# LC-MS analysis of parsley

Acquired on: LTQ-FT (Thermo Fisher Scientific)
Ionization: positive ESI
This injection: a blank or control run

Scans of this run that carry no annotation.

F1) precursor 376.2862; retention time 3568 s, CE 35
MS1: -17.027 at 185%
154.8588 : 9.2
157.0200 : 5.5
158.0119 : 5.9
177.0836 : 6.5
184.0660 : 4.7
208.0160 : 5.4
217.0736 : 4.8
225.2225 : 6.3
227.2349 : 6.0
229.1061 : 3.4
246.8661 : 4.4
249.0345 : 5.2
255.0871 : 5.7
264.1443 : 13.6
268.2601 : 17.1
269.1866 : 6.1
272.3116 : 13.7
295.7887 : 5.3
305.3259 : 3.9
316.0266 : 5.9
317.2605 : 13.5
318.0715 : 7.0
320.1121 : 9.6
327.2574 : 11.0
331.2517 : 10.2
333.2681 : 12.9
334.8322 : 65.5
340.2876 : 11.6
341.1900 : 27.3
344.8452 : 13.1
349.4026 : 5.2
350.9655 : 8.2
353.3242 : 3.9
358.3105 : 100.0
359.1845 : 67.2
366.8571 : 5.4

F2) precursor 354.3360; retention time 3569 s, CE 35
195.1349 : 2.6
213.0938 : 4.1
266.8866 : 4.0
294.0229 : 2.5
309.3415 : 2.9
312.3334 : 13.0
313.0755 : 7.4
313.9645 : 3.6
318.7411 : 4.0
327.1177 : 2.8
336.3339 : 100.0

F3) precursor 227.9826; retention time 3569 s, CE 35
169.2060 : 2.6
170.0695 : 3.3
171.1909 : 3.6
186.9452 : 100.0
197.9901 : 2.9
199.1602 : 2.6
200.0655 : 6.8
209.2185 : 6.8
210.2098 : 19.4
211.0341 : 2.9
212.1020 : 2.8
220.2677 : 2.8

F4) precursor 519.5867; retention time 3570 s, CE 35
189.1712 : 2.5
243.1857 : 4.6
271.1369 : 5.6
281.0574 : 6.1
296.2635 : 100.0
297.3683 : 4.2
310.9893 : 2.7
317.2513 : 6.5
319.8155 : 2.2
325.4015 : 18.8
352.2994 : 3.2
363.2839 : 3.2
368.4246 : 2.8
393.0380 : 3.6
402.2953 : 3.5
418.4047 : 8.3
421.4553 : 2.1
424.7526 : 5.0
428.2244 : 2.8
439.2689 : 9.2
446.9761 : 2.6
456.2006 : 17.3
473.2654 : 13.7
476.2914 : 7.2
478.0042 : 8.6
483.4930 : 7.5
490.8748 : 7.0
501.3397 : 61.9
502.5262 : 10.1
503.7081 : 6.6
505.9100 : 5.9
510.2446 : 6.8
511.1128 : 6.8

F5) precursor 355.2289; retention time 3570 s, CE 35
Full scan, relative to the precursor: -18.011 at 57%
243.2929 : 3.3
261.2353 : 3.9
267.1317 : 4.2
285.1628 : 2.2
297.3197 : 2.0
313.3476 : 8.3
314.0209 : 21.4
319.1901 : 9.7
327.3646 : 40.6
331.0735 : 2.5
331.7483 : 6.6
337.2917 : 100.0

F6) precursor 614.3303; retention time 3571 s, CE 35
221.0053 : 18.7
237.0187 : 21.4
240.1398 : 14.6
241.1458 : 9.1
247.2557 : 10.8
286.9135 : 17.6
307.2838 : 16.1
310.2870 : 16.4
323.0568 : 9.7
329.1988 : 12.7
330.3383 : 10.8
345.1373 : 14.9
357.8943 : 8.3
390.7568 : 27.3
392.7478 : 10.2
458.0153 : 13.8
459.5422 : 28.4
460.3951 : 21.7
473.4717 : 14.9
480.1835 : 20.9
509.8646 : 17.1
521.2455 : 63.1
543.2915 : 28.4
545.9204 : 12.1
551.3799 : 16.4
555.5563 : 25.8
567.6389 : 39.7
570.1246 : 15.2
571.3938 : 16.9
577.4954 : 29.4
578.4547 : 26.7
591.5803 : 67.4
595.1013 : 83.6
595.9720 : 84.3
596.5842 : 100.0
597.4925 : 67.5

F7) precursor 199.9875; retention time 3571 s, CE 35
158.9522 : 100.0
176.8277 : 2.1
182.0676 : 4.4

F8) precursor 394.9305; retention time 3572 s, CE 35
125.1373 : 2.1
134.9731 : 2.1
147.1724 : 2.5
157.0640 : 2.0
187.1545 : 2.2
223.2181 : 2.0
225.1186 : 5.1
267.0956 : 2.5
275.2669 : 2.4
292.1859 : 2.9
307.1293 : 2.7
310.1759 : 2.4
311.1409 : 2.0
321.2824 : 3.2
323.9920 : 2.1
337.0505 : 2.0
339.0733 : 2.8
349.3642 : 3.2
353.2656 : 2.4
358.2562 : 2.5
359.1760 : 2.9
376.3720 : 29.7
377.4020 : 100.0

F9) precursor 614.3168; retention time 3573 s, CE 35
225.1161 : 5.9
243.0710 : 7.6
248.8289 : 4.1
255.1605 : 8.6
287.1674 : 9.7
293.2474 : 4.0
296.1266 : 3.9
312.1912 : 5.9
313.2630 : 9.1
315.2186 : 7.6
349.2399 : 6.2
368.2648 : 3.8
396.2943 : 5.9
459.3836 : 6.2
478.1967 : 3.8
490.9424 : 3.6
521.1605 : 6.2
538.0671 : 3.9
541.0878 : 9.7
542.6081 : 5.9
543.7719 : 7.5
551.7709 : 5.9
567.7010 : 15.9
568.4323 : 13.0
570.1646 : 7.6
572.9134 : 18.2
577.6808 : 5.5
585.0630 : 5.9
586.0886 : 9.3
591.4455 : 4.3
593.5595 : 6.7
595.8262 : 100.0
596.5618 : 37.9
597.6213 : 36.5
598.9405 : 7.3
604.2427 : 7.4

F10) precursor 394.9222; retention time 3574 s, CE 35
173.0444 : 3.2
189.1641 : 6.8
223.1603 : 3.8
281.2553 : 3.9
283.3086 : 2.6
297.3296 : 3.7
316.2473 : 2.2
328.9740 : 2.7
333.6660 : 2.9
335.1540 : 5.5
341.0706 : 2.0
348.3957 : 2.2
353.1698 : 4.8
354.1271 : 3.3
358.1076 : 4.2
359.1890 : 4.7
367.2273 : 2.3
376.3138 : 30.5
377.3115 : 100.0

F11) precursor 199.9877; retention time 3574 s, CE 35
157.8752 : 4.5
158.9511 : 100.0
182.0113 : 2.4

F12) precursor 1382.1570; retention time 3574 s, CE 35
1268.3989 : 51.1
1363.8802 : 100.0

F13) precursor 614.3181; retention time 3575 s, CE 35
254.0190 : 11.1
262.8245 : 7.0
278.1408 : 10.0
284.0126 : 7.7
287.0819 : 9.1
289.3576 : 6.8
307.1216 : 7.6
369.7925 : 17.4
382.4564 : 8.1
390.7519 : 15.6
407.1967 : 8.5
418.3896 : 7.2
425.3582 : 9.2
431.2921 : 12.1
433.0056 : 15.4
459.3487 : 9.6
463.2879 : 10.8
488.1174 : 7.9
494.3123 : 11.7
497.5121 : 8.5
502.2131 : 7.4
506.3957 : 7.3
509.1536 : 9.8
520.4996 : 10.7
538.4124 : 7.6
552.4727 : 9.0
567.2903 : 8.9
567.9862 : 7.4
569.8137 : 19.1
570.6467 : 11.5
573.3285 : 11.0
578.2875 : 11.1
591.4301 : 36.1
595.4383 : 53.4
596.4366 : 100.0
597.5082 : 73.7

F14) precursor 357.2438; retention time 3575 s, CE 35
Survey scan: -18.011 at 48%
245.2877 : 3.9
263.2094 : 2.7
313.2701 : 2.1
316.2436 : 3.8
321.3506 : 8.2
328.3545 : 6.4
338.3433 : 40.5
339.2859 : 100.0

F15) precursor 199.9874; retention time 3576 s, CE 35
158.9701 : 100.0
182.1370 : 2.6

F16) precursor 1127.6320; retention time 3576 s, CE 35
1013.3809 : 100.0
1109.8083 : 67.3
1123.3947 : 34.8

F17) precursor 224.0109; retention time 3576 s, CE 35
152.1032 : 2.9
153.1469 : 11.0
166.8443 : 2.1
177.0595 : 3.6
179.9446 : 2.6
182.8976 : 100.0
195.1254 : 3.5
196.1427 : 2.9
205.0970 : 9.1
206.1146 : 6.3
207.0161 : 30.3
208.0682 : 24.2
209.1278 : 6.1
209.9743 : 5.5

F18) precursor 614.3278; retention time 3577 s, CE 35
242.9689 : 8.2
264.7566 : 22.7
268.2187 : 16.3
287.1128 : 33.5
309.0388 : 16.3
346.3350 : 10.0
357.8493 : 8.6
388.0376 : 17.4
394.3792 : 11.8
402.8351 : 11.4
416.0138 : 42.8
426.0182 : 7.1
439.4569 : 7.5
463.0514 : 8.2
464.4171 : 11.6
465.4407 : 21.2
482.2020 : 20.2
499.2834 : 17.4
502.4576 : 8.3
508.9763 : 9.1
520.2194 : 9.9
521.4371 : 6.8
538.2471 : 16.5
543.1212 : 7.5
544.4466 : 8.3
550.4040 : 27.6
552.3948 : 18.0
567.1690 : 12.0
567.9855 : 12.1
568.6716 : 45.6
573.4897 : 13.4
578.0614 : 33.7
579.7967 : 12.8
592.4877 : 11.8
596.0939 : 100.0
597.0345 : 81.6

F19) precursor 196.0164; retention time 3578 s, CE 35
81.0038 : 2.6
88.9360 : 2.6
124.1327 : 6.1
126.1646 : 2.0
132.9825 : 3.2
135.0818 : 5.0
137.9833 : 96.8
139.0777 : 23.2
153.0711 : 6.2
154.9914 : 100.0
163.0639 : 3.3
168.0520 : 3.2
169.7956 : 2.0
172.9454 : 7.2
177.1284 : 14.0

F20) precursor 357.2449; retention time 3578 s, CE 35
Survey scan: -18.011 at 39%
263.3129 : 3.8
297.2634 : 2.0
314.2651 : 3.8
316.1016 : 7.6
321.2766 : 10.6
333.8901 : 3.1
339.3504 : 100.0
340.3962 : 9.2

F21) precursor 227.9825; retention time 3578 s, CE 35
132.9586 : 2.4
140.0905 : 2.3
184.9591 : 3.1
186.9829 : 100.0
207.0411 : 2.3
210.2458 : 9.6

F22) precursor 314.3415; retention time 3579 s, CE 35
268.3328 : 2.8
273.1678 : 3.8
286.3294 : 40.6
296.2947 : 100.0
297.1043 : 4.0

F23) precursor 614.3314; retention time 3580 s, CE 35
220.9788 : 5.9
222.2553 : 9.2
223.2008 : 21.6
227.2237 : 6.9
265.2150 : 8.6
287.1538 : 8.7
301.1250 : 8.4
310.1623 : 8.3
340.2838 : 7.7
375.6872 : 13.5
394.3985 : 7.7
403.4929 : 10.4
416.4593 : 10.9
419.3939 : 11.2
422.6531 : 21.0
459.4520 : 8.6
497.3592 : 6.2
509.5734 : 5.1
515.1816 : 9.9
525.7010 : 5.4
538.0939 : 7.6
540.0609 : 6.9
553.7457 : 15.1
554.5541 : 12.5
555.8864 : 7.8
560.3576 : 5.4
561.1597 : 10.9
568.1495 : 40.3
578.0673 : 11.6
579.0496 : 7.2
582.4579 : 8.7
591.6688 : 6.0
595.8632 : 100.0
596.5570 : 68.2
597.2447 : 69.2
598.7166 : 6.4

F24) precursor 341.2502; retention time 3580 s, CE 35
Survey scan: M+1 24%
121.1117 : 3.4
135.1232 : 2.8
175.1032 : 2.0
247.2256 : 5.9
305.2324 : 4.2
323.3224 : 100.0

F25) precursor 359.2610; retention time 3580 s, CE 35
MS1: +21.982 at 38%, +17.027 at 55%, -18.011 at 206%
102.0618 : 3.4
105.9983 : 5.6
296.2977 : 11.9
297.3609 : 3.0
313.2982 : 3.2
315.2499 : 2.7
317.8105 : 5.6
323.2197 : 14.1
341.3395 : 100.0

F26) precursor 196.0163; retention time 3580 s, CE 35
107.0434 : 2.2
110.0293 : 2.0
123.9007 : 3.2
133.1507 : 2.5
133.9206 : 3.0
136.9907 : 2.4
138.0108 : 75.1
139.0363 : 13.9
149.0319 : 2.0
152.1308 : 7.9
152.9723 : 2.8
154.9436 : 100.0
160.1786 : 2.5
177.0814 : 14.8
178.0854 : 10.6

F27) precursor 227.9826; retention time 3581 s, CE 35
184.1368 : 2.3
186.8755 : 100.0
192.1044 : 3.8
199.9099 : 2.1
207.0986 : 2.8
210.2157 : 7.8
211.1217 : 5.2

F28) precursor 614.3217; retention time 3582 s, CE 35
223.1824 : 8.3
265.0598 : 20.8
271.1370 : 11.7
286.8447 : 6.7
299.0997 : 6.1
303.3708 : 9.0
310.9273 : 12.5
331.1877 : 13.5
360.0328 : 4.7
428.4421 : 4.9
443.1388 : 23.4
458.9958 : 5.2
475.3211 : 6.6
476.8205 : 6.1
497.3826 : 13.5
499.5889 : 17.5
508.3260 : 14.7
509.4372 : 23.2
510.0923 : 9.1
521.3137 : 13.2
528.9742 : 7.6
530.5546 : 9.6
535.5421 : 4.7
554.8107 : 5.4
567.5460 : 12.1
568.1733 : 43.3
569.1705 : 7.0
576.0988 : 6.1
577.5871 : 25.2
578.3742 : 11.7
580.0231 : 5.6
585.5815 : 11.3
595.7335 : 73.8
596.5836 : 100.0
597.5887 : 49.1
606.6810 : 8.8

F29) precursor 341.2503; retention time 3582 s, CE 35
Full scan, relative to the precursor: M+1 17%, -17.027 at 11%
121.0435 : 2.4
134.9805 : 2.8
231.1981 : 2.2
299.3068 : 2.5
305.3818 : 2.2
323.3361 : 100.0

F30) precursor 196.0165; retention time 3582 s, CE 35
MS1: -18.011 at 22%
88.8873 : 2.6
133.1142 : 5.0
136.0773 : 4.3
138.0641 : 92.3
139.0888 : 12.0
151.1291 : 6.4
152.0151 : 9.8
153.1441 : 5.3
153.9982 : 2.2
154.9764 : 100.0
161.1059 : 7.1
163.0748 : 4.0
168.0749 : 4.4
173.0318 : 3.0
177.2111 : 11.8
178.2064 : 6.6
179.1665 : 5.3
186.9450 : 4.7

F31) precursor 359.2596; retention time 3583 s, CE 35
101.9998 : 4.4
106.0593 : 7.3
251.2603 : 5.1
275.9893 : 2.3
313.3490 : 4.3
315.3549 : 7.0
316.9257 : 2.7
318.0306 : 4.2
323.1660 : 10.1
341.3427 : 100.0
342.0984 : 2.3

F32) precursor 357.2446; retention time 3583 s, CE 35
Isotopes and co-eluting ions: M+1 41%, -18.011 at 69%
245.2566 : 3.0
314.3265 : 3.4
316.1140 : 4.9
321.3101 : 10.0
339.3613 : 100.0

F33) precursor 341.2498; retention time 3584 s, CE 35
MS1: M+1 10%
121.0956 : 3.0
135.0684 : 4.0
147.0148 : 2.6
149.0796 : 2.5
175.1865 : 2.7
247.2660 : 4.3
305.1178 : 2.6
323.2167 : 100.0

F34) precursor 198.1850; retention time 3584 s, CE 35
57.9995 : 6.2
67.0320 : 10.8
69.0308 : 41.2
71.9518 : 22.0
78.8959 : 22.7
80.9452 : 65.5
82.9847 : 90.2
84.9932 : 4.9
86.0345 : 18.2
90.8941 : 8.9
93.0141 : 51.6
95.0431 : 50.0
96.0378 : 9.6
97.0561 : 100.0
100.0435 : 32.7
105.0267 : 17.6
105.9773 : 10.6
107.0061 : 61.7
109.0584 : 10.1
111.0068 : 37.3
114.0786 : 25.3
117.8528 : 7.1
121.0597 : 57.7
123.1003 : 5.7
123.9748 : 6.8
124.9323 : 21.9
128.1116 : 43.2
135.1145 : 17.8
139.1647 : 5.5
140.0563 : 4.1
151.9329 : 5.5
156.0454 : 14.8
156.9240 : 63.2
177.1512 : 9.5
180.0361 : 41.6
181.1927 : 15.1

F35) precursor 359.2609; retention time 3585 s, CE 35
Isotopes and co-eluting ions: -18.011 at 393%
106.0646 : 8.3
313.2327 : 4.2
315.3517 : 4.0
317.9731 : 3.3
323.2907 : 6.8
341.3840 : 100.0

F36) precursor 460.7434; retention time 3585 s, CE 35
168.0400 : 5.9
178.0993 : 4.7
264.2123 : 5.8
293.2018 : 3.8
295.2635 : 10.7
298.9882 : 5.6
301.3306 : 5.1
304.0527 : 6.2
315.2043 : 5.8
322.0274 : 5.1
323.0651 : 7.0
331.0171 : 5.4
353.7864 : 4.8
358.2222 : 5.4
360.4039 : 6.5
368.3370 : 9.7
385.1387 : 5.5
390.0571 : 7.8
395.9753 : 6.3
396.8174 : 15.8
398.6660 : 4.0
401.4539 : 7.1
404.4314 : 4.7
414.2900 : 46.5
415.1989 : 26.9
416.4741 : 9.3
419.2946 : 36.7
420.0452 : 7.3
435.8375 : 6.4
437.1645 : 10.8
441.0482 : 8.0
442.2869 : 82.4
443.3294 : 100.0
444.1868 : 7.5
445.2226 : 4.0
451.3552 : 12.9

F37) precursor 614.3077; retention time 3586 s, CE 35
253.1438 : 6.0
287.2900 : 4.7
313.8234 : 15.7
323.9680 : 7.2
345.2381 : 16.1
382.2946 : 22.9
403.4960 : 15.1
410.4592 : 25.1
427.4667 : 4.9
440.3669 : 6.0
459.2921 : 18.5
464.4638 : 6.0
471.3908 : 16.9
489.9138 : 9.7
492.4367 : 5.8
502.3151 : 9.6
521.1317 : 8.4
539.4308 : 13.7
553.3928 : 5.2
554.5715 : 6.5
555.5850 : 9.2
567.9772 : 35.8
568.9735 : 46.5
571.5618 : 15.2
572.2791 : 6.6
573.1008 : 17.9
575.8614 : 26.5
576.7208 : 12.8
578.1732 : 19.8
579.1031 : 5.7
587.3798 : 11.9
589.5936 : 36.2
595.6952 : 22.6
596.3391 : 100.0
597.4019 : 19.2
606.6216 : 10.9

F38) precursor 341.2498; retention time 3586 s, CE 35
307.1989 : 3.8
325.3473 : 100.0

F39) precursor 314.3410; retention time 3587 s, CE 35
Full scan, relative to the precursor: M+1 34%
273.1376 : 8.7
286.3472 : 54.4
296.3620 : 100.0
297.2263 : 3.2

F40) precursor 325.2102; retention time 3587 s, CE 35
212.1134 : 4.7
247.2693 : 3.5
268.1917 : 100.0
269.2526 : 91.8
307.1275 : 17.5
